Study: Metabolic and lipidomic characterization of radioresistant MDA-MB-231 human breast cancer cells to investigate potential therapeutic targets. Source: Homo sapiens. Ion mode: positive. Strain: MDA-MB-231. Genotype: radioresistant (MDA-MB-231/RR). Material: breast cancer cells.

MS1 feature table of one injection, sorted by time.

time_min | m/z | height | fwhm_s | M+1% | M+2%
0.43 | 811.5 | 1.9e4 | 5 | - | -
0.43 | 782.2 | 1.8e4 | 3 | - | -
0.43 | 578.3 | 3.1e4 | 7 | - | -
0.43 | 613.3 | 2.4e4 | 3 | - | -
0.43 | 796.9 | 2.3e4 | 2 | - | -
0.43 | 719.9 | 2.0e4 | 3 | - | -
0.43 | 783.5 | 2.0e4 | 4 | - | -
0.43 | 730.4 | 1.9e4 | 3 | - | -
0.43 | 719.6 | 1.9e4 | 9 | - | -
0.43 | 772.5 | 1.8e4 | 7 | - | -
0.43 | 484.6 | 1.6e4 | 2 | - | -
0.43 | 508.6 | 2.2e4 | 2 | - | -
0.43 | 596.7 | 1.9e4 | 6 | - | -
0.43 | 813.4 | 1.8e4 | 8 | - | -
0.43 | 1033.0 | 1.7e4 | 2 | - | -
0.43 | 1010.0 | 2.7e4 | 2 | - | -
0.43 | 1034.0 | 2.1e4 | 7 | - | -
0.43 | 792.5 | 2.0e4 | 14 | - | -
0.43 | 830.9 | 1.8e4 | 7 | - | -
0.43 | 591.1 | 1.6e4 | 1 | - | -
0.43 | 563.0 | 3.1e4 | 7 | - | -
0.43 | 815.0 | 3.0e4 | 5 | - | -
0.43 | 624.9 | 2.8e4 | 7 | - | -
0.43 | 752.4 | 2.3e4 | 3 | - | -
0.43 | 747.7 | 1.9e4 | 1 | - | -
0.43 | 628.1 | 1.9e4 | 7 | - | -
0.43 | 748.7 | 1.8e4 | 5 | - | -
0.44 | 895.5 | 3.2e4 | 15 | - | -
0.44 | 734.5 | 3.2e4 | 3 | - | -
0.44 | 586.2 | 3.1e4 | 12 | - | -
0.44 | 687.6 | 2.5e4 | 1 | - | -
0.44 | 579.2 | 2.4e4 | 3 | - | -
0.44 | 575.9 | 2.1e4 | 6 | - | -
0.44 | 687.4 | 2.0e4 | 2 | - | -
0.44 | 826.1 | 2.0e4 | 12 | - | -
0.44 | 1044.0 | 2.0e4 | 1 | - | -
0.44 | 814.3 | 1.9e4 | 2 | - | -
0.44 | 821.4 | 1.8e4 | 1 | - | -
0.44 | 734.1 | 1.7e4 | 1 | - | -
0.44 | 770.5 | 1.7e4 | 2 | - | -
0.44 | 580.6 | 1.7e4 | 3 | - | -
0.44 | 647.0 | 2.1e4 | 2 | - | -
0.44 | 747.5 | 1.9e4 | 11 | - | -
0.44 | 766.6 | 1.8e4 | 1 | - | -
0.44 | 598.8 | 1.8e4 | 6 | - | -
0.44 | 671.5 | 1.6e4 | 2 | - | -
0.44 | 819.8 | 3.2e4 | 2 | - | -
0.44 | 785.9 | 2.7e4 | 1 | - | -
0.44 | 834.3 | 2.4e4 | 12 | 64 | -
0.44 | 894.1 | 2.1e4 | 3 | - | -
0.44 | 1015.8 | 1.7e4 | 1 | - | -
0.44 | 828.1 | 1.7e4 | 4 | - | -
0.44 | 668.0 | 1.6e4 | 1 | - | -
0.44 | 585.8 | 3.3e4 | 7 | - | -
0.44 | 680.2 | 2.3e4 | 1 | - | -
0.44 | 824.9 | 2.2e4 | 5 | - | -
0.44 | 809.4 | 2.1e4 | 6 | - | -
0.44 | 1042.2 | 2.0e4 | 4 | - | -
0.44 | 614.3 | 1.8e4 | 6 | - | -
0.44 | 813.9 | 1.7e4 | 4 | - | -
0.44 | 774.2 | 1.7e4 | 2 | - | -
0.44 | 840.3 | 1.7e4 | 1 | - | -
0.44 | 911.0 | 1.7e4 | 1 | - | -
0.44 | 742.5 | 1.6e4 | 2 | 64 | -
0.45 | 610.3 | 3.4e4 | 7 | - | -
0.45 | 578.7 | 3.2e4 | 9 | - | -
0.45 | 1036.2 | 2.7e4 | 11 | - | -
0.45 | 782.5 | 2.7e4 | 3 | - | -
0.45 | 577.0 | 2.5e4 | 6 | - | -
0.45 | 746.7 | 2.3e4 | 2 | - | -
0.45 | 806.3 | 2.0e4 | 12 | - | -
0.45 | 824.2 | 1.9e4 | 2 | - | -
0.45 | 800.0 | 3.2e4 | 6 | - | -
0.45 | 774.6 | 2.7e4 | 9 | - | -
0.45 | 1038.2 | 2.4e4 | 1 | - | -
0.45 | 684.1 | 2.3e4 | 5 | - | -
0.45 | 773.5 | 1.8e4 | 3 | - | -
0.45 | 707.4 | 1.7e4 | 7 | - | -
0.45 | 835.6 | 1.7e4 | 1 | - | -
0.45 | 642.9 | 1.6e4 | 12 | - | -
0.45 | 532.2 | 3.1e4 | 8 | - | -
0.45 | 592.4 | 2.8e4 | 1 | - | -
0.45 | 775.0 | 2.5e4 | 4 | - | -
0.45 | 759.4 | 2.4e4 | 5 | - | -
0.45 | 986.1 | 2.4e4 | 6 | - | -
0.45 | 831.5 | 2.2e4 | 8 | - | -
0.45 | 1035.2 | 2.0e4 | 11 | - | -
0.45 | 628.9 | 1.8e4 | 6 | - | -
0.45 | 730.4 | 1.8e4 | 5 | - | -
0.45 | 637.4 | 1.7e4 | 1 | - | -
0.45 | 750.5 | 1.6e4 | 1 | - | -
0.45 | 1037.8 | 1.8e4 | 3 | - | -
0.45 | 733.6 | 3.3e4 | 3 | - | -
0.45 | 768.4 | 2.7e4 | 5 | - | -
0.45 | 576.3 | 2.5e4 | 5 | - | -
0.45 | 593.7 | 2.0e4 | 1 | - | -
0.45 | 1037.2 | 1.9e4 | 8 | - | -
0.46 | 626.6 | 2.9e4 | 3 | - | -
0.46 | 607.7 | 2.5e4 | 10 | - | -
0.46 | 508.6 | 2.1e4 | 4 | - | -
0.46 | 508.0 | 2.0e4 | 1 | - | -
0.46 | 641.6 | 1.9e4 | 4 | - | -
0.46 | 764.2 | 1.8e4 | 4 | - | -
0.46 | 608.9 | 3.1e4 | 1 | - | -
0.46 | 718.4 | 2.4e4 | 6 | - | -
0.46 | 590.7 | 2.2e4 | 14 | - | -
0.46 | 824.9 | 2.2e4 | 12 | - | -
0.46 | 783.4 | 2.1e4 | 6 | - | -
0.46 | 918.3 | 1.8e4 | 2 | - | -
0.46 | 702.4 | 1.7e4 | 4 | - | -
0.46 | 746.5 | 2.9e4 | 9 | - | -
0.46 | 1014.3 | 2.7e4 | 7 | - | -
0.46 | 896.7 | 2.6e4 | 5 | - | -
0.46 | 814.9 | 2.5e4 | 13 | - | -
0.46 | 612.7 | 2.5e4 | 5 | - | -
0.46 | 612.4 | 2.2e4 | 2 | - | -
0.46 | 766.4 | 2.1e4 | 7 | - | -
0.46 | 722.1 | 1.8e4 | 3 | - | -
0.46 | 631.3 | 3.0e4 | 1 | - | -
0.46 | 983.3 | 1.6e4 | 1 | - | -
0.46 | 759.2 | 3.1e4 | 10 | - | -
0.46 | 815.1 | 2.7e4 | 17 | - | -
0.46 | 808.6 | 2.5e4 | 6 | - | -
0.46 | 718.7 | 2.4e4 | 2 | - | -
0.46 | 631.0 | 2.2e4 | 10 | - | -
0.46 | 616.9 | 1.8e4 | 5 | - | -
0.46 | 504.5 | 1.7e4 | 4 | - | -
0.46 | 485.0 | 1.7e4 | 5 | - | -
0.47 | 1036.2 | 2.5e4 | 5 | - | -
0.47 | 685.3 | 2.2e4 | 3 | - | -
0.47 | 794.3 | 2.0e4 | 6 | - | -
0.47 | 687.4 | 2.0e4 | 3 | - | -
0.47 | 960.2 | 1.8e4 | 2 | - | -
0.47 | 632.8 | 1.8e4 | 4 | - | -
0.47 | 591.8 | 1.7e4 | 6 | - | -
0.47 | 640.7 | 2.3e4 | 7 | - | -
0.47 | 643.2 | 1.8e4 | 5 | - | -
0.47 | 582.9 | 1.7e4 | 7 | - | -
0.47 | 591.5 | 1.6e4 | 1 | - | -
0.47 | 593.3 | 3.1e4 | 5 | - | -
0.47 | 611.5 | 2.3e4 | 2 | - | -
0.47 | 484.7 | 1.7e4 | 2 | - | -
0.47 | 718.2 | 1.6e4 | 3 | - | -
0.47 | 837.3 | 1.6e4 | 2 | - | -
0.47 | 895.3 | 3.3e4 | 6 | - | -
0.47 | 985.3 | 3.1e4 | 2 | - | -
0.47 | 805.3 | 2.9e4 | 3 | - | -
0.47 | 1014.8 | 2.1e4 | 6 | - | -
0.47 | 762.7 | 2.1e4 | 2 | - | -
0.47 | 656.9 | 1.8e4 | 1 | - | -
0.47 | 761.1 | 3.2e4 | 1 | - | -
0.47 | 792.4 | 2.3e4 | 4 | - | -
0.47 | 985.8 | 2.1e4 | 3 | - | -
0.47 | 622.7 | 2.0e4 | 7 | - | -
0.47 | 639.9 | 1.9e4 | 5 | - | -
0.47 | 1028.5 | 1.8e4 | 1 | - | -
0.47 | 625.6 | 1.7e4 | 1 | - | -
0.48 | 576.7 | 3.2e4 | 8 | - | -
0.48 | 625.0 | 3.0e4 | 9 | - | -
0.48 | 774.9 | 2.9e4 | 15 | - | -
0.48 | 704.0 | 2.1e4 | 7 | - | -
0.48 | 1071.3 | 1.7e4 | 12 | 98 | -
0.48 | 840.9 | 1.6e4 | 2 | - | -
0.48 | 684.2 | 2.8e4 | 2 | - | -
0.48 | 508.8 | 2.0e4 | 1 | - | -
0.48 | 580.1 | 1.9e4 | 4 | - | -
0.48 | 1027.2 | 1.7e4 | 2 | - | -
0.48 | 564.2 | 1.7e4 | 9 | - | -
0.48 | 825.0 | 2.4e4 | 4 | - | -
0.48 | 1168.2 | 2.2e4 | 7 | - | -
0.48 | 777.2 | 1.9e4 | 7 | - | -
0.48 | 1026.9 | 1.8e4 | 2 | - | -
0.48 | 897.5 | 1.6e4 | 5 | - | -
0.48 | 797.6 | 2.7e4 | 15 | - | -
0.48 | 778.3 | 1.8e4 | 5 | - | -
0.48 | 671.9 | 2.2e4 | 2 | - | -
0.48 | 747.6 | 2.1e4 | 8 | - | -
0.48 | 835.5 | 1.9e4 | 4 | 56 | -
0.48 | 775.6 | 1.8e4 | 3 | - | -
0.49 | 579.0 | 3.0e4 | 4 | - | -
0.49 | 704.5 | 2.5e4 | 7 | - | -
0.49 | 734.7 | 2.4e4 | 2 | - | -
0.49 | 685.1 | 2.2e4 | 7 | - | -
0.49 | 833.1 | 2.0e4 | 2 | - | -
0.49 | 907.1 | 2.0e4 | 1 | - | -
0.49 | 769.7 | 1.7e4 | 1 | - | -
0.49 | 688.9 | 1.7e4 | 1 | - | -
0.49 | 716.5 | 1.7e4 | 2 | - | -
0.49 | 810.4 | 3.0e4 | 3 | - | -
0.49 | 814.5 | 2.4e4 | 1 | - | -
0.49 | 627.6 | 1.9e4 | 4 | - | -
0.49 | 961.0 | 1.8e4 | 3 | - | -
0.49 | 921.3 | 1.6e4 | 2 | - | -
0.49 | 610.4 | 2.5e4 | 1 | - | -
0.49 | 625.4 | 2.4e4 | 2 | - | -
0.49 | 825.7 | 2.2e4 | 7 | - | -
0.49 | 747.4 | 2.2e4 | 4 | - | -
0.49 | 564.1 | 1.8e4 | 3 | - | -
0.49 | 596.9 | 1.7e4 | 2 | - | -
0.49 | 614.9 | 2.4e4 | 7 | - | -
